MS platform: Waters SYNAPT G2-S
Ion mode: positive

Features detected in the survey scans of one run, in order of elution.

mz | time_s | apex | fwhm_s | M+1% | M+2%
100.511 | 502 | 5.0e2 | 97 | - | -
319.224 | 502 | 4.4e2 | 48 | - | -
291.192 | 502 | 2.8e2 | 56 | - | -
315.178 | 502 | 2.5e2 | 33 | - | -
229.069 | 502 | 2.2e2 | 59 | - | -
100.076 | 502 | 2.0e2 | 33 | - | -
331.190 | 502 | 1.3e2 | 31 | - | -
304.299 | 505 | 1.2e3 | 24 | - | -
165.991 | 505 | 4.6e2 | 56 | - | -
102.955 | 505 | 4.3e2 | 120 | - | -
143.959 | 505 | 3.3e2 | 95 | - | -
110.073 | 505 | 2.3e2 | 20 | - | -
339.157 | 505 | 2.2e2 | 20 | - | -
119.958 | 505 | 1.7e2 | 23 | - | -
263.197 | 510 | 1.3e3 | 16 | - | -
167.987 | 510 | 3.4e2 | 31 | - | -
379.246 | 510 | 2.8e2 | 28 | - | -
287.198 | 510 | 2.0e2 | 36 | - | -
216.922 | 510 | 2.0e2 | 44 | - | -
137.070 | 510 | 1.5e2 | 36 | - | -
293.210 | 513 | 4.5e2 | 51 | - | -
263.236 | 518 | 4.4e2 | 31 | - | -
177.113 | 518 | 3.3e2 | 44 | - | -
157.084 | 518 | 3.1e2 | 48 | - | -
133.975 | 518 | 2.7e2 | 112 | - | -
279.193 | 522 | 1.2e3 | 23 | - | -
551.324 | 522 | 1.1e3 | 28 | - | -
625.364 | 522 | 7.3e2 | 25 | - | -
473.309 | 522 | 6.3e2 | 25 | - | -
561.357 | 522 | 3.9e2 | 48 | - | -
355.230 | 522 | 3.1e2 | 20 | - | -
132.056 | 522 | 2.5e2 | 135 | - | -
277.214 | 525 | 1.7e3 | 20 | - | -
153.066 | 525 | 4.0e2 | 137 | - | -
230.146 | 525 | 3.5e2 | 59 | - | -
140.994 | 525 | 3.0e2 | 45 | - | -
284.813 | 525 | 2.7e2 | 36 | - | -
143.960 | 525 | 2.4e2 | 23 | - | -
508.386 | 530 | 5.7e2 | 23 | - | -
345.184 | 530 | 2.6e2 | 69 | - | -
187.097 | 533 | 2.6e2 | 28 | - | -
226.159 | 538 | 7.4e2 | 23 | - | -
156.043 | 538 | 7.1e2 | 129 | - | -
343.131 | 541 | 1.2e3 | 23 | - | -
291.230 | 541 | 1.1e3 | 23 | - | -
181.072 | 541 | 5.5e2 | 64 | - | -
363.250 | 546 | 1.7e3 | 23 | - | -
359.105 | 546 | 4.6e2 | 32 | - | -
371.216 | 546 | 2.3e2 | 28 | - | -
301.141 | 550 | 9.4e2 | 23 | - | -
551.435 | 550 | 6.8e2 | 15 | - | -
349.234 | 550 | 4.1e2 | 48 | - | -
313.215 | 553 | 1.6e3 | 12 | - | -
305.245 | 553 | 1.2e3 | 20 | 24 | -
399.214 | 553 | 7.0e2 | 20 | 35 | -
343.223 | 553 | 4.7e2 | 60 | - | -
307.228 | 553 | 4.5e2 | 20 | - | -
242.848 | 553 | 3.6e2 | 101 | - | -
488.363 | 553 | 3.6e2 | 32 | - | -
395.239 | 553 | 2.7e2 | 40 | - | -
284.815 | 553 | 2.6e2 | 36 | - | -
100.076 | 553 | 2.0e2 | 33 | - | -
533.342 | 558 | 1.4e3 | 23 | - | -
677.478 | 558 | 7.8e2 | 28 | - | -
134.071 | 558 | 4.1e2 | 200 | - | -
167.081 | 558 | 3.4e2 | 28 | - | -
174.090 | 558 | 3.2e2 | 40 | - | -
302.079 | 558 | 2.8e2 | 64 | - | -
377.326 | 558 | 2.7e2 | 25 | - | -
195.088 | 558 | 2.7e2 | 45 | - | -
227.127 | 558 | 2.5e2 | 28 | - | -
236.167 | 561 | 9.5e2 | 137 | - | -
333.276 | 561 | 9.1e2 | 33 | - | -
362.302 | 561 | 6.4e2 | 12 | - | -
136.049 | 561 | 4.4e2 | 148 | - | -
622.468 | 561 | 3.8e2 | 32 | - | -
580.422 | 561 | 2.7e2 | 16 | - | -
286.312 | 561 | 2.0e2 | 32 | - | -
220.112 | 566 | 6.3e2 | 155 | - | -
319.261 | 566 | 6.2e2 | 25 | - | -
497.395 | 566 | 3.1e2 | 23 | - | -
503.333 | 566 | 3.1e2 | 32 | - | -
133.076 | 566 | 3.0e2 | 72 | - | -
360.360 | 566 | 2.7e2 | 25 | - | -
443.219 | 566 | 2.6e2 | 28 | - | -
114.894 | 566 | 2.4e2 | 61 | - | -
365.106 | 566 | 2.4e2 | 73 | - | -
250.868 | 566 | 2.3e2 | 20 | - | -
351.154 | 566 | 2.1e2 | 25 | - | -
487.358 | 570 | 1.0e3 | 32 | - | -
343.131 | 570 | 9.6e2 | 25 | - | -
405.172 | 570 | 7.9e2 | 96 | - | -
216.836 | 570 | 7.6e2 | 51 | - | -
735.522 | 570 | 6.9e2 | 23 | - | -
329.231 | 570 | 6.2e2 | 45 | - | -
287.146 | 570 | 4.8e2 | 36 | - | -
152.022 | 570 | 4.5e2 | 43 | - | -
128.954 | 570 | 3.9e2 | 76 | - | -
274.169 | 570 | 3.8e2 | 53 | - | -
231.123 | 570 | 3.7e2 | 28 | - | -
258.821 | 570 | 3.4e2 | 91 | - | -
259.094 | 570 | 2.4e2 | 40 | - | -
202.861 | 570 | 2.2e2 | 25 | - | -
274.098 | 570 | 2.1e2 | 32 | - | -
531.385 | 574 | 1.3e3 | 20 | 21 | -
241.178 | 574 | 7.8e2 | 36 | - | -
109.076 | 574 | 7.1e2 | 89 | - | -
247.168 | 574 | 6.7e2 | 33 | - | -
331.211 | 574 | 6.1e2 | 52 | - | -
427.246 | 574 | 5.7e2 | 20 | - | -
427.303 | 574 | 4.5e2 | 41 | - | -
191.130 | 574 | 4.4e2 | 64 | - | -
114.092 | 574 | 4.2e2 | 68 | - | -
165.103 | 574 | 4.2e2 | 45 | - | -
664.518 | 574 | 4.0e2 | 28 | - | -
339.251 | 574 | 3.4e2 | 45 | - | -
307.187 | 574 | 3.2e2 | 80 | - | -
175.098 | 574 | 3.1e2 | 25 | - | -
218.919 | 574 | 2.7e2 | 53 | - | -
221.115 | 574 | 2.3e2 | 28 | - | -
179.118 | 574 | 2.3e2 | 63 | - | -
122.073 | 574 | 2.3e2 | 28 | - | -
284.296 | 574 | 2.2e2 | 48 | - | -
437.204 | 574 | 2.0e2 | 28 | - | -
269.136 | 574 | 1.8e2 | 43 | - | -
200.863 | 578 | 1.2e3 | 96 | - | -
304.300 | 578 | 5.0e2 | 48 | - | -
320.863 | 578 | 4.4e2 | 99 | - | -
137.071 | 578 | 3.7e2 | 183 | - | -
168.114 | 578 | 3.7e2 | 96 | - | -
329.193 | 578 | 3.4e2 | 40 | - | -
280.097 | 578 | 3.2e2 | 191 | - | -
189.051 | 578 | 3.0e2 | 16 | - | -
761.583 | 578 | 2.5e2 | 28 | - | -
524.825 | 578 | 2.1e2 | 51 | - | -
375.214 | 581 | 1.3e3 | 248 | - | -
114.067 | 581 | 1.2e3 | 163 | - | -
336.837 | 581 | 5.9e2 | 53 | - | -
582.860 | 581 | 5.4e2 | 60 | - | -
566.887 | 581 | 4.9e2 | 144 | - | -
153.103 | 581 | 4.8e2 | 68 | - | -
104.071 | 581 | 3.5e2 | 53 | - | -
362.762 | 581 | 3.3e2 | 45 | - | -
305.153 | 581 | 2.8e2 | 31 | - | -
201.863 | 581 | 2.7e2 | 28 | - | -
358.365 | 581 | 2.7e2 | 68 | - | -
359.205 | 581 | 2.7e2 | 36 | - | -
156.080 | 581 | 2.5e2 | 33 | - | -
377.214 | 581 | 2.4e2 | 28 | - | -
421.148 | 581 | 2.4e2 | 53 | - | -
291.157 | 581 | 2.2e2 | 28 | - | -
229.158 | 581 | 2.0e2 | 28 | - | -
246.207 | 581 | 1.8e2 | 36 | - | -
282.220 | 586 | 1.4e3 | 23 | - | -
187.126 | 586 | 1.3e3 | 129 | - | -
522.598 | 586 | 1.1e3 | 13 | - | -
383.276 | 586 | 8.1e2 | 16 | - | -
271.188 | 586 | 8.1e2 | 220 | - | -
252.876 | 586 | 7.9e2 | 96 | - | -
481.313 | 586 | 7.0e2 | 36 | - | -
353.265 | 586 | 5.0e2 | 23 | - | -
577.247 | 586 | 3.6e2 | 48 | - | -
420.880 | 586 | 3.2e2 | 53 | - | -
190.098 | 586 | 3.2e2 | 40 | - | -
388.849 | 586 | 3.1e2 | 53 | - | -
289.068 | 586 | 2.4e2 | 28 | - | -
310.834 | 586 | 2.1e2 | 23 | - | -
232.169 | 586 | 2.0e2 | 43 | - | -
250.177 | 590 | 8.3e2 | 16 | - | -
138.055 | 590 | 6.2e2 | 68 | - | -
565.384 | 590 | 5.6e2 | 12 | - | -
472.811 | 590 | 3.6e2 | 25 | - | -
284.820 | 590 | 3.2e2 | 36 | - | -
192.113 | 590 | 3.1e2 | 76 | - | -
251.125 | 590 | 3.1e2 | 87 | - | -
164.108 | 590 | 3.1e2 | 68 | - | -
192.139 | 590 | 3.0e2 | 48 | - | -
404.824 | 590 | 2.1e2 | 68 | - | -
268.850 | 594 | 6.9e2 | 69 | - | -
350.254 | 594 | 5.2e2 | 108 | - | -
230.138 | 594 | 4.9e2 | 31 | - | -
259.116 | 594 | 4.1e2 | 140 | - | -
141.066 | 594 | 3.9e2 | 48 | - | -
240.003 | 594 | 3.2e2 | 92 | - | -
178.097 | 594 | 2.6e2 | 28 | - | -
362.147 | 594 | 2.5e2 | 59 | - | -
110.061 | 594 | 2.0e2 | 48 | - | -
750.781 | 594 | 1.8e2 | 20 | - | -
167.117 | 598 | 3.4e2 | 69 | - | -
401.141 | 598 | 3.0e2 | 53 | - | -
272.193 | 598 | 2.2e2 | 44 | - | -
776.785 | 598 | 1.7e2 | 23 | - | -
199.181 | 603 | 1.4e3 | 239 | - | -
301.075 | 603 | 1.4e3 | 176 | 26 | -
414.269 | 603 | 6.9e2 | 36 | - | -
258.279 | 603 | 6.7e2 | 107 | - | -
285.131 | 603 | 4.4e2 | 76 | - | -
229.105 | 603 | 4.1e2 | 59 | - | -
313.161 | 603 | 4.0e2 | 139 | - | -
333.152 | 603 | 3.6e2 | 120 | - | -
761.565 | 603 | 3.6e2 | 41 | - | -
611.180 | 603 | 3.2e2 | 48 | - | -
787.582 | 603 | 3.2e2 | 52 | - | -
540.799 | 603 | 2.7e2 | 44 | - | -
489.191 | 603 | 2.6e2 | 36 | - | -
262.114 | 603 | 2.6e2 | 36 | - | -
205.132 | 603 | 2.6e2 | 48 | - | -
191.116 | 603 | 2.1e2 | 20 | - | -
349.181 | 603 | 2.1e2 | 20 | - | -
165.048 | 606 | 3.9e2 | 61 | - | -
401.211 | 606 | 3.2e2 | 28 | - | -
304.297 | 606 | 3.1e2 | 15 | - | -
152.107 | 606 | 2.3e2 | 52 | - | -
159.092 | 606 | 2.2e2 | 61 | - | -
146.980 | 609 | 6.6e2 | 84 | - | -
188.119 | 609 | 3.0e2 | 69 | - | -
190.109 | 609 | 2.9e2 | 75 | - | -
130.159 | 609 | 2.3e2 | 84 | - | -
271.151 | 614 | 9.6e2 | 244 | - | -
360.242 | 614 | 9.4e2 | 72 | - | -
284.295 | 614 | 6.7e2 | 20 | - | -
207.111 | 614 | 6.3e2 | 167 | - | -
231.121 | 614 | 4.9e2 | 87 | - | -
305.156 | 614 | 4.1e2 | 127 | - | -
207.097 | 614 | 3.5e2 | 64 | - | -
608.782 | 614 | 2.8e2 | 20 | - | -
259.093 | 614 | 2.5e2 | 24 | - | -
182.129 | 614 | 1.9e2 | 36 | - | -
361.147 | 618 | 1.1e3 | 100 | - | -
383.313 | 618 | 4.4e2 | 31 | - | -
336.839 | 618 | 4.3e2 | 48 | - | -
343.172 | 618 | 3.7e2 | 87 | - | -
303.105 | 618 | 3.5e2 | 211 | - | -
640.819 | 618 | 2.7e2 | 132 | - | -
220.146 | 618 | 2.0e2 | 31 | - | -
349.270 | 622 | 6.8e2 | 21 | - | -
367.152 | 622 | 6.0e2 | 16 | - | -
304.300 | 622 | 3.9e2 | 24 | - | -
207.124 | 622 | 3.4e2 | 116 | - | -
161.107 | 622 | 3.1e2 | 174 | - | -
221.114 | 622 | 1.9e2 | 36 | - | -
230.248 | 626 | 1.1e3 | 184 | - | -
187.094 | 626 | 5.4e2 | 56 | - | -
150.977 | 626 | 4.3e2 | 96 | - | -
376.218 | 626 | 3.7e2 | 104 | - | -
292.072 | 626 | 3.5e2 | 49 | - | -
181.109 | 626 | 3.5e2 | 76 | - | -
682.793 | 626 | 3.0e2 | 115 | - | -
354.895 | 626 | 2.6e2 | 52 | - | -
403.360 | 626 | 2.6e2 | 31 | - | -
271.115 | 626 | 2.2e2 | 71 | - | -
307.191 | 626 | 2.1e2 | 41 | - | -
399.249 | 626 | 1.8e2 | 33 | - | -
331.208 | 630 | 8.9e2 | 156 | 21 | -
514.874 | 630 | 8.7e2 | 167 | - | -
301.162 | 630 | 8.5e2 | 92 | - | -
705.510 | 630 | 6.8e2 | 24 | - | -
524.861 | 630 | 6.7e2 | 20 | - | -
507.363 | 630 | 6.0e2 | 12 | - | -
337.234 | 630 | 5.0e2 | 52 | - | -
734.803 | 630 | 4.6e2 | 88 | - | -
289.153 | 630 | 4.5e2 | 92 | - | -
634.875 | 630 | 4.4e2 | 115 | - | -
286.950 | 630 | 3.6e2 | 147 | - | -
614.808 | 630 | 3.4e2 | 39 | - | -
421.145 | 630 | 3.2e2 | 48 | - | -
165.138 | 630 | 3.2e2 | 33 | - | -
279.194 | 630 | 2.9e2 | 72 | - | -
611.186 | 630 | 2.6e2 | 23 | - | -
149.071 | 630 | 2.3e2 | 84 | - | -
241.104 | 630 | 2.2e2 | 36 | - | -
161.018 | 630 | 2.0e2 | 36 | - | -
339.158 | 630 | 2.0e2 | 36 | - | -
179.064 | 634 | 1.3e3 | 251 | - | -
243.120 | 634 | 1.0e3 | 84 | - | -
245.100 | 634 | 1.0e3 | 80 | - | -
110.072 | 634 | 9.9e2 | 28 | - | -
368.871 | 634 | 8.7e2 | 33 | - | -
310.913 | 634 | 6.7e2 | 56 | - | -
718.836 | 634 | 5.5e2 | 23 | - | -
285.203 | 634 | 5.4e2 | 72 | - | -
185.115 | 634 | 5.3e2 | 160 | - | -
149.023 | 634 | 4.8e2 | 28 | - | -
373.218 | 634 | 4.1e2 | 36 | - | -
203.129 | 634 | 3.2e2 | 92 | - | -
352.810 | 634 | 3.1e2 | 59 | - | -
227.955 | 634 | 2.8e2 | 39 | - | -
282.279 | 634 | 2.8e2 | 28 | - | -
488.870 | 634 | 2.7e2 | 36 | - | -
250.180 | 634 | 2.5e2 | 28 | - | -
845.699 | 634 | 2.5e2 | 39 | - | -
168.137 | 634 | 2.1e2 | 23 | - | -
248.170 | 634 | 2.1e2 | 28 | - | -
251.046 | 634 | 1.9e2 | 39 | - | -
261.074 | 634 | 1.7e2 | 28 | - | -
430.913 | 637 | 1.6e3 | 159 | - | -
273.094 | 637 | 1.4e3 | 248 | - | -
261.131 | 637 | 1.2e3 | 239 | - | -
174.128 | 637 | 1.1e3 | 251 | - | -
201.073 | 637 | 1.0e3 | 246 | - | -
360.244 | 637 | 8.4e2 | 88 | - | -
215.089 | 637 | 7.4e2 | 52 | - | -
498.901 | 637 | 6.3e2 | 103 | - | -
239.089 | 637 | 4.8e2 | 39 | - | -
201.111 | 637 | 3.8e2 | 56 | - | -
138.091 | 637 | 3.8e2 | 148 | - | -
770.851 | 637 | 3.8e2 | 79 | - | -
449.197 | 637 | 3.4e2 | 140 | - | -
293.173 | 637 | 3.3e2 | 127 | - | -
189.051 | 637 | 3.3e2 | 92 | - | -
246.206 | 637 | 3.1e2 | 35 | - | -
438.856 | 637 | 2.9e2 | 59 | - | -
199.095 | 637 | 2.7e2 | 119 | - | -
817.666 | 637 | 2.7e2 | 52 | - | -
156.081 | 637 | 2.7e2 | 79 | - | -
164.143 | 637 | 2.7e2 | 180 | - | -
122.072 | 637 | 2.6e2 | 20 | - | -
245.113 | 637 | 2.1e2 | 56 | - | -
553.380 | 642 | 1.5e3 | 13 | - | -
180.114 | 642 | 4.5e2 | 104 | - | -
359.205 | 642 | 3.3e2 | 167 | - | -
269.135 | 642 | 2.8e2 | 56 | - | -
231.084 | 642 | 2.5e2 | 44 | - | -
126.086 | 642 | 2.5e2 | 28 | - | -
206.140 | 642 | 2.4e2 | 31 | - | -
144.928 | 642 | 2.3e2 | 48 | - | -
202.134 | 642 | 2.0e2 | 48 | - | -
257.136 | 645 | 1.4e3 | 215 | - | -
354.288 | 645 | 4.3e2 | 44 | - | -
136.022 | 645 | 3.9e2 | 190 | - | -
380.897 | 645 | 3.2e2 | 64 | - | -
724.778 | 645 | 2.5e2 | 77 | - | -
445.167 | 645 | 2.2e2 | 48 | - | -
172.113 | 645 | 1.8e2 | 23 | - | -
126.092 | 645 | 1.6e2 | 39 | - | -
315.178 | 650 | 9.7e2 | 63 | - | -
373.120 | 650 | 8.1e2 | 36 | - | -
224.029 | 650 | 7.1e2 | 128 | - | -
702.864 | 650 | 3.3e2 | 24 | - | -
268.852 | 650 | 3.2e2 | 28 | - | -
750.785 | 650 | 3.0e2 | 59 | - | -
347.132 | 650 | 3.0e2 | 91 | - | -
776.791 | 650 | 2.6e2 | 47 | - | -
188.130 | 650 | 2.5e2 | 72 | - | -
431.391 | 650 | 2.0e2 | 61 | - | -
312.259 | 650 | 1.9e2 | 28 | - | -
326.380 | 654 | 3.2e2 | 24 | - | -
425.136 | 654 | 2.9e2 | 33 | - | -
150.092 | 654 | 2.6e2 | 123 | - | -
111.067 | 654 | 2.2e2 | 44 | - | -
284.826 | 654 | 1.8e2 | 41 | - | -
582.401 | 658 | 1.5e3 | 12 | - | -
294.939 | 658 | 5.9e2 | 71 | - | -
133.076 | 658 | 3.5e2 | 95 | - | -
232.170 | 658 | 2.9e2 | 36 | - | -
493.123 | 658 | 1.9e2 | 36 | - | -
128.082 | 658 | 1.7e2 | 24 | - | -
355.153 | 662 | 5.6e2 | 20 | - | -
400.217 | 662 | 3.0e2 | 72 | - | -
299.182 | 662 | 2.3e2 | 28 | - | -
245.101 | 665 | 1.2e3 | 36 | - | -
190.912 | 665 | 4.9e2 | 56 | - | -
666.818 | 665 | 3.6e2 | 176 | - | -
177.115 | 665 | 3.2e2 | 28 | - | -
692.834 | 665 | 2.8e2 | 59 | - | -
459.277 | 665 | 2.3e2 | 28 | - | -
371.124 | 665 | 2.3e2 | 23 | - | -
258.141 | 665 | 2.2e2 | 20 | - | -
138.103 | 670 | 9.9e2 | 203 | - | -
337.107 | 670 | 5.4e2 | 41 | - | -
190.134 | 670 | 3.1e2 | 187 | - | -
818.769 | 670 | 2.5e2 | 51 | - | -
126.103 | 670 | 1.7e2 | 60 | - | -
611.420 | 673 | 5.6e2 | 28 | 110 | -
718.841 | 673 | 4.7e2 | 28 | - | -
786.821 | 673 | 4.3e2 | 144 | - | -
255.121 | 673 | 4.1e2 | 115 | - | -
333.093 | 673 | 4.0e2 | 64 | - | -
221.076 | 673 | 2.9e2 | 28 | - | -
243.927 | 673 | 2.1e2 | 56 | - | -
422.883 | 673 | 2.0e2 | 31 | - | -
136.087 | 678 | 5.3e2 | 115 | - | -
834.741 | 678 | 2.8e2 | 31 | - | -
200.185 | 678 | 2.4e2 | 16 | - | -
401.142 | 678 | 2.3e2 | 91 | - | -
141.102 | 678 | 2.1e2 | 83 | - | -
734.813 | 681 | 6.0e2 | 44 | - | -
410.850 | 681 | 4.1e2 | 41 | - | -
614.809 | 681 | 3.4e2 | 51 | - | -
377.211 | 681 | 3.4e2 | 51 | - | -
180.101 | 681 | 3.1e2 | 52 | - | -
229.107 | 681 | 3.1e2 | 35 | - | -
270.977 | 681 | 3.0e2 | 151 | - | -
370.867 | 681 | 2.7e2 | 16 | - | -
327.249 | 681 | 2.6e2 | 23 | - | -
303.141 | 681 | 2.2e2 | 47 | - | -
152.119 | 686 | 5.6e2 | 139 | - | -
163.123 | 686 | 3.3e2 | 175 | - | -
273.132 | 686 | 2.9e2 | 20 | - | -
299.145 | 686 | 2.4e2 | 20 | - | -
